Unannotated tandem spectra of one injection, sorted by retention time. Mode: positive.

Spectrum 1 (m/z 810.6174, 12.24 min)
146.986 39
184.078 100
185.080 5
208.004 4
605.561 12
606.566 9
625.535 4
627.549 17
628.551 9
629.564 4
751.542 18
752.545 10
808.603 10
810.617 29

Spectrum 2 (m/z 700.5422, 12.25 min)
107.089 6
123.121 9
155.018 5
184.079 27
245.230 5
263.251 6
266.290 17
279.276 10
311.268 12
313.278 10
337.281 100
338.285 26
364.267 20
365.271 5
392.300 5
438.306 7
559.523 8
560.526 7

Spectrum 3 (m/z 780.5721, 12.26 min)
146.987 83
184.078 100
185.081 8
263.244 7
361.283 9
465.252 7
502.337 5
575.516 30
576.523 10
577.527 6
597.500 62
598.503 21
599.507 13
601.522 6
721.495 45
722.498 18
723.507 14
780.571 60

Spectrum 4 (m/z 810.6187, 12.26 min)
146.986 52
147.987 4
184.078 100
185.082 9
208.003 7
605.562 15
606.565 8
626.531 4
627.548 22
628.550 11
629.554 4
749.527 4
751.545 22
752.547 7
808.603 7
810.615 33

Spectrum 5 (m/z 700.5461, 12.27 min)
119.088 5
121.105 6
135.122 7
184.078 15
189.166 6
245.235 5
261.265 5
263.243 7
266.290 8
279.276 9
284.300 5
313.286 6
337.283 100
338.286 25
339.297 6
364.269 27
365.277 7
559.521 11

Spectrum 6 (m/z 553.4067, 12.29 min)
263.206 6
312.185 6
313.190 100
314.193 13
315.186 6
553.408 44

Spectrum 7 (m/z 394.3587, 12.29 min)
133.099 1
133.977 1
134.101 12
135.103 2
150.028 1
189.015 1
191.008 1
198.963 1
210.936 1
229.081 1
301.133 1
322.263 3
323.270 3
336.274 1
337.301 1
386.747 1
390.969 1
394.358 100

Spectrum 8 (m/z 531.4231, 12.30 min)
76.900 12
97.106 9
105.004 100
106.006 9
107.003 10
129.049 9
159.020 14
177.028 16
247.982 9
255.179 14
274.205 11
291.236 10
333.025 8
345.220 15
390.281 9
428.878 10
528.448 8
531.423 12

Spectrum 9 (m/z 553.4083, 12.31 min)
263.205 8
313.191 100
314.194 20
315.189 5
553.408 41

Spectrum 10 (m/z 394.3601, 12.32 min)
106.068 1
133.091 1
134.101 17
135.104 1
322.263 2
323.269 3
394.360 100

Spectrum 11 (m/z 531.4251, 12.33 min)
97.106 8
99.086 9
100.887 8
105.005 100
106.008 14
107.001 26
107.023 10
111.120 15
127.157 10
133.111 11
159.018 11
170.204 9
177.027 10
237.086 10
248.167 9
273.236 8
345.220 16
363.229 12

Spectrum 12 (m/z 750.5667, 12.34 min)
119.089 16
143.089 14
151.152 11
184.080 89
185.083 29
203.186 21
269.235 20
307.313 12
330.292 12
361.287 100
362.287 21
364.264 12
390.291 25
590.528 11
606.574 12
607.578 10
609.547 19
610.547 12

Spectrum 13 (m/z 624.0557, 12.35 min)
478.006 6
540.025 13
622.051 100

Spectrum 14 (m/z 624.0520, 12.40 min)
455.998 4
478.003 6
540.022 10
558.034 5
622.048 100

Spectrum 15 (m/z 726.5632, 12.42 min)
123.119 12
129.064 12
133.107 12
155.015 10
184.079 17
203.188 11
245.229 9
263.249 10
267.301 10
330.287 11
337.284 100
338.285 28
339.299 30
361.286 13
362.288 9
363.302 9
364.272 10
390.291 19

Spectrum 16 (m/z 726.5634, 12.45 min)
123.118 10
245.234 10
264.277 10
265.260 11
266.288 10
307.310 13
337.283 100
338.284 23
339.298 39
340.306 10
361.284 25
364.270 12
390.284 11
391.286 14
550.563 10
589.531 9
670.564 9
708.545 9

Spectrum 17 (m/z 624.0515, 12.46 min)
478.003 6
540.024 12
622.048 100

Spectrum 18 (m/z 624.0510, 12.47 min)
393.983 6
478.001 5
540.020 12
622.046 100

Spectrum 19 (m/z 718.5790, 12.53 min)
95.090 8
104.089 5
153.136 5
184.084 60
185.089 7
239.247 21
247.258 5
265.265 12
282.291 8
308.311 11
339.305 7
341.338 5
389.259 6
507.297 5
577.122 5
577.551 100
578.555 57
579.571 13

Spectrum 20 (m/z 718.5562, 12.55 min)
109.105 5
121.106 4
135.124 7
151.151 5
184.077 27
239.246 7
247.249 4
265.258 9
308.305 7
313.280 8
577.533 100
577.603 4
578.537 35
578.610 5
579.543 9

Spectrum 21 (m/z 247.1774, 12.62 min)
107.066 6
124.093 100
124.115 7
125.099 12
126.040 6
148.093 27
149.102 11
162.076 7
164.082 8
165.123 15
171.086 11
177.139 11
178.988 10
201.119 8
201.164 7
214.045 7
229.197 8
232.083 7

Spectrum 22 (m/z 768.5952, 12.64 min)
105.074 9
125.009 10
163.158 14
181.095 10
184.085 82
189.135 12
203.192 17
237.165 11
267.278 12
330.298 9
341.322 62
342.327 25
482.346 10
585.520 10
627.569 100
628.573 54
629.583 14
631.601 12

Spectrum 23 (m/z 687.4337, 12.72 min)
121.064 6
121.110 7
163.100 6
186.897 5
229.238 5
233.122 5
284.823 6
308.335 6
375.276 6
412.915 5
497.299 6
631.573 6
669.614 5
675.486 5
684.457 6
685.400 5
685.584 7
687.425 100

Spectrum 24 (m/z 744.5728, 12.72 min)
95.087 16
113.138 10
121.102 10
149.135 32
153.136 18
179.190 18
184.078 75
247.267 10
265.260 30
267.276 12
337.288 14
339.305 14
603.549 100
603.689 11
604.554 70
605.564 32
606.568 14
664.057 13

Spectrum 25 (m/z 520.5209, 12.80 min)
104.112 10
123.120 8
135.120 8
137.137 12
179.059 8
219.063 18
225.175 11
252.278 36
264.275 100
265.277 16
265.333 8
280.267 9
281.950 9
282.286 14
309.347 8
329.020 9
473.327 8
481.287 14

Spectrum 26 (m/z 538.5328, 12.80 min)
252.275 11
264.275 100
265.277 23
282.287 16
283.289 4
520.523 5

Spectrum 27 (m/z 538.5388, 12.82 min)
252.278 10
264.279 100
265.281 28
282.290 16

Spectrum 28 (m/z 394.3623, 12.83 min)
67.898 7
100.959 6
125.988 6
134.101 6
143.006 7
150.032 6
154.993 7
165.070 6
184.083 7
201.022 7
201.134 6
233.104 6
264.282 8
304.234 6
315.200 6
316.027 7
323.280 9
394.362 100

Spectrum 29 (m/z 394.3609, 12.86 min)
98.037 7
116.978 8
125.006 7
134.099 16
164.097 7
187.153 8
206.139 10
210.228 7
249.269 7
264.277 15
265.277 9
322.267 7
323.281 7
325.232 7
350.248 9
376.352 8
391.912 8
394.362 100

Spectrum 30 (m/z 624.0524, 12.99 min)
393.982 5
478.005 6
540.023 14
558.033 5
622.048 100

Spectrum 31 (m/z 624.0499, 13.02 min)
478.000 6
540.019 16
558.031 5
622.045 100

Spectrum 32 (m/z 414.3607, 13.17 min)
124.082 6
129.057 6
146.095 9
151.145 8
165.111 6
173.051 6
201.164 7
205.108 8
217.151 6
231.163 7
233.946 6
246.181 8
248.983 6
296.149 7
370.161 8
373.204 7
412.350 7
414.363 100

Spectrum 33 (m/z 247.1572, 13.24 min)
107.060 10
124.083 100
125.083 18
133.030 7
146.066 9
147.101 10
148.083 28
149.085 11
163.110 11
165.107 7
166.093 11
188.099 7
189.109 7
201.133 8
203.117 8
204.115 9
232.076 9
245.167 7

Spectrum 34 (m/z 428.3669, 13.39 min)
107.960 5
133.023 5
134.061 5
135.073 5
144.907 5
158.956 8
175.975 5
255.106 6
282.123 5
286.195 5
291.112 5
312.919 6
363.183 5
370.214 4
373.153 6
422.104 5
426.847 5
428.368 100

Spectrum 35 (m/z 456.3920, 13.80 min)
170.014 8
171.021 9
200.970 12
223.910 8
233.053 7
244.900 7
252.982 9
309.985 7
313.160 8
321.099 7
339.086 6
344.086 7
344.201 7
355.105 8
411.232 6
417.106 7
442.362 6
456.390 100

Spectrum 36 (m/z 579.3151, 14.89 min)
155.025 10
177.068 11
215.062 12
261.090 11
278.307 9
287.147 11
311.205 9
326.937 9
327.201 18
343.223 9
357.181 9
359.175 9
365.098 10
373.214 9
413.240 9
431.214 11
576.291 11
579.314 100

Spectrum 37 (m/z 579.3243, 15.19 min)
64.951 9
90.967 10
130.912 9
155.019 11
158.954 11
170.960 10
174.942 10
178.985 10
183.112 10
315.173 18
343.785 12
355.248 9
355.991 9
373.219 10
374.220 9
445.043 10
453.173 11
579.320 100

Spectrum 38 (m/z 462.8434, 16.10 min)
133.987 7
143.044 7
156.083 8
158.961 100
162.003 11
190.900 8
190.971 8
203.087 8
224.045 8
226.950 11
227.996 6
241.079 7
256.067 7
259.120 8
268.072 7
298.873 7
317.031 6
408.306 7

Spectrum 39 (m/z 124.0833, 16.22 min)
107.057 9
108.081 6
109.071 7
110.081 5
120.081 6
121.085 8
124.082 100

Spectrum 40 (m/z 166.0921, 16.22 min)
106.062 9
107.059 9
108.071 6
109.076 5
110.076 5
120.064 5
121.094 6
123.085 7
124.083 100
124.965 5
125.069 10
125.084 17
144.148 5
146.086 6
148.084 16
149.081 11
150.116 5
166.093 11

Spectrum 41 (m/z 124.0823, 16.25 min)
73.963 8
96.066 4
106.065 9
107.057 9
107.071 9
108.060 9
121.084 10
122.079 6
122.092 6
124.081 100

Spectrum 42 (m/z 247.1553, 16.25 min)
107.056 11
124.082 100
125.085 8
148.081 33
165.106 14
189.105 4

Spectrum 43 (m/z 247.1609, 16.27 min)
107.059 7
124.085 100
125.085 6
148.083 30
165.110 12

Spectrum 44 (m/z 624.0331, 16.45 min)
477.987 7
540.005 13
558.014 5
622.029 100

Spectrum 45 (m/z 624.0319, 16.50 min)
477.990 6
540.007 14
622.029 100

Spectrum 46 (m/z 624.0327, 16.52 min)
477.987 5
540.005 14
558.015 4
622.029 100

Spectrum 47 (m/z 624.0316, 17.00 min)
477.988 5
540.004 13
622.028 100

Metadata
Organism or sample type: Homo sapiens
Mass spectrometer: maXis
Material: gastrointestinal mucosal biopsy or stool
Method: organic extract, maXis
Study: Human dataset
Repository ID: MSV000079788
